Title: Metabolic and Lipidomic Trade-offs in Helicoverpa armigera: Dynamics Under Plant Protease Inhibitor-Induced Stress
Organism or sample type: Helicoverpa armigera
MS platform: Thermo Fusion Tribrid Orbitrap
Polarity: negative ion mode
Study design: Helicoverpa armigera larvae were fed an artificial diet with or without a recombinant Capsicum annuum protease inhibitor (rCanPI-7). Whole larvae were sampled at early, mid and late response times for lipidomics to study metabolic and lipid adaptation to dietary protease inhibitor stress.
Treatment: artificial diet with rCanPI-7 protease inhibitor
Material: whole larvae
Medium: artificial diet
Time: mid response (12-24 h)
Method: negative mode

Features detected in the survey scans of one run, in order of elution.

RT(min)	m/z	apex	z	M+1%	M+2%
2.96	1039.5999	2.5e4	1	53	-
2.96	1127.6514	1.8e4	1	75	-
2.96	578.3467	1.7e4	-	-	-
2.96	1195.6397	1.6e4	-	-	-
2.96	540.2901	1.3e4	-	-	-
2.99	530.3027	8.1e4	1	24	31
2.99	480.3099	7.9e4	1	24	-
2.99	1035.6646	7.2e4	1	65	20
2.99	670.2897	4.4e4	1	45	-
2.99	1103.6516	4.4e4	1	51	20
2.99	738.2773	4.3e4	1	34	-
2.99	598.2902	4.1e4	1	36	30
2.99	666.2779	3.2e4	1	36	26
2.99	806.2646	3.0e4	1	34	-
2.99	692.2804	2.6e4	1	24	-
2.99	541.3087	2.1e4	-	-	-
2.99	1107.5872	1.9e4	1	54	-
2.99	948.2564	1.9e4	1	36	-
2.99	592.3038	1.6e4	-	-	-
2.99	654.3112	1.3e4	1	52	-
2.99	896.2429	1.3e4	-	-	-
2.99	902.6251	1.2e4	1	56	-
2.99	790.2858	1.0e4	-	-	-
2.99	592.2927	9.3e3	-	-	-
2.99	1175.5739	9.2e3	1	62	-
2.99	686.2616	9.1e3	-	-	-
3.02	880.2690	3.0e4	1	42	-
3.02	624.2931	2.8e4	1	33	-
3.02	540.3008	2.5e4	-	-	-
3.02	734.2654	2.3e4	1	32	-
3.02	1171.6396	2.2e4	1	62	-
3.02	760.2678	2.2e4	1	22	-
3.02	942.2393	1.4e4	-	-	-
3.02	802.2528	1.4e4	1	35	38
3.02	828.2556	1.3e4	-	-	-
3.02	660.2918	1.2e4	-	-	-
3.02	722.2985	9.7e3	-	-	-
3.02	507.3153	9.4e3	-	-	-
3.05	812.2815	6.4e4	1	31	11
3.05	874.2518	1.8e4	1	48	-
3.05	728.2782	1.2e4	-	-	-
3.05	890.2248	9.4e3	-	-	-
3.08	383.2743	1.3e4	-	-	-
3.08	425.2584	1.1e4	-	-	-
3.08	1016.2439	1.0e4	-	-	-
3.11	545.2766	4.2e4	-	-	-
3.11	619.4222	2.7e4	1	49	-
3.11	394.8913	2.5e4	-	-	-
3.11	360.7149	2.2e4	-	-	-
3.11	328.0985	1.9e4	-	-	-
3.11	946.6126	1.5e4	1	78	-
3.11	409.2273	1.4e4	-	-	-
3.11	409.2361	1.4e4	-	-	-
3.11	260.8739	1.3e4	-	-	-
3.11	322.9140	1.2e4	-	-	-
3.11	368.8898	9.3e3	-	-	-
3.11	402.2687	8.9e3	-	-	-
3.11	396.8913	8.9e3	-	-	-
3.14	384.9355	4.9e4	-	-	-
3.14	378.9188	4.8e4	-	-	-
3.14	248.9606	4.0e4	-	-	-
3.14	310.9312	3.1e4	-	-	-
3.14	520.9104	3.0e4	-	-	-
3.14	723.2294	2.5e4	1	44	-
3.14	878.6248	2.4e4	1	54	-
3.14	581.2373	2.1e4	1	34	-
3.14	639.4493	2.1e4	1	57	-
3.14	242.9437	2.1e4	-	-	-
3.14	582.8812	2.0e4	-	-	-
3.14	383.3050	1.9e4	-	-	-
3.14	588.8981	1.7e4	-	-	-
3.14	468.2694	1.4e4	-	-	-
3.14	603.2286	1.3e4	-	-	-
3.14	442.8945	1.3e4	-	-	-
3.14	791.2172	1.3e4	-	-	-
3.14	1014.5995	1.3e4	1	71	-
3.14	374.9068	1.1e4	-	-	-
3.14	645.2131	1.1e4	-	-	-
3.14	860.5785	1.0e4	-	-	-
3.14	440.8892	9.8e3	-	-	-
3.14	383.3106	9.0e3	-	-	-
3.17	444.3334	6.9e4	1	27	-
3.17	316.9481	6.6e4	-	-	-
3.17	587.2543	6.2e4	1	32	-
3.17	452.9231	4.5e4	1	10	-
3.17	446.9063	3.6e4	-	-	-
3.17	655.2417	3.4e4	1	34	-
3.17	255.2332	3.2e4	1	16	-
3.17	514.8934	3.1e4	-	-	-
3.17	441.2503	2.0e4	-	-	-
3.17	513.2500	1.9e4	-	-	-
3.17	529.2814	1.9e4	-	-	-
3.17	649.2253	1.8e4	-	-	-
3.17	299.0955	1.7e4	-	-	-
3.17	610.3368	1.7e4	1	42	-
3.17	419.2686	1.6e4	-	-	-
3.17	509.2378	1.5e4	-	-	-
3.17	577.2254	1.5e4	-	-	-
3.17	462.8795	1.5e4	-	-	-
3.17	717.2125	1.4e4	-	-	-
